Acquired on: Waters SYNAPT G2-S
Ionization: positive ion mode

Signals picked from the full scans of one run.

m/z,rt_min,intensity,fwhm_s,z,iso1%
251.2366,0.55,6.3e2,5,-,-
175.0978,0.55,5.8e2,7,-,-
557.2800,0.55,5.3e2,8,-,-
576.4039,0.57,1.1e3,16,-,-
594.4146,0.57,1.1e3,17,-,-
519.4158,0.57,1.0e3,17,-,-
610.3893,0.57,9.6e2,15,-,-
277.1833,0.57,9.0e2,10,-,-
399.3252,0.57,8.5e2,9,-,-
279.1598,0.57,5.6e2,5,-,-
831.6844,0.57,4.4e2,6,-,-
572.4335,0.59,1.2e3,19,-,-
220.1125,0.59,7.1e2,5,-,-
178.1331,0.59,6.3e2,13,-,-
251.1624,0.59,5.6e2,14,-,-
125.0711,0.60,5.8e2,12,-,-
795.4602,0.60,5.4e2,8,-,-
565.4248,0.62,7.4e2,23,-,-
348.0699,0.62,6.6e2,17,-,-
581.3966,0.62,6.0e2,11,-,-
476.1625,0.64,6.7e2,17,-,-
457.2899,0.64,6.6e2,13,-,-
192.0202,0.64,5.6e2,10,-,-
302.0782,0.64,5.4e2,20,-,-
538.4305,0.67,8.7e2,13,-,-
154.0977,0.67,6.7e2,6,-,-
635.3804,0.67,6.2e2,10,-,-
297.2169,0.69,5.9e2,12,-,-
792.8479,0.69,5.0e2,11,-,-
202.1089,0.69,4.6e2,14,-,-
506.1874,0.69,4.4e2,12,-,-
523.4734,0.71,1.0e3,10,-,-
242.2844,0.71,5.2e2,6,-,-
283.1741,0.71,4.5e2,13,-,-
132.9037,0.71,3.9e2,16,-,-
271.0939,0.72,7.6e2,11,-,-
603.5312,0.72,5.6e2,11,-,-
225.1122,0.72,5.4e2,4,-,-
241.0696,0.74,5.5e2,15,-,-
352.1919,0.74,4.6e2,11,-,-
81.0701,0.74,4.0e2,4,-,-
193.1439,0.76,7.2e2,13,-,-
183.1935,0.76,6.1e2,9,-,-
121.0768,0.76,5.7e2,7,-,-
425.1367,0.78,7.1e2,6,-,-
173.9302,0.78,5.7e2,20,-,-
85.0759,0.78,5.0e2,5,-,-
815.6478,0.78,4.5e2,11,-,-
71.0862,0.78,4.3e2,7,-,-
429.0879,0.79,6.8e2,12,-,-
696.6470,0.83,6.6e2,12,-,-
277.1791,0.85,5.5e2,13,-,-
204.1249,0.85,4.3e2,7,-,-
776.8327,0.86,7.5e2,7,2,85
396.2093,0.86,5.1e2,17,-,-
413.2846,0.88,6.5e2,11,-,-
251.2372,0.88,5.7e2,10,-,-
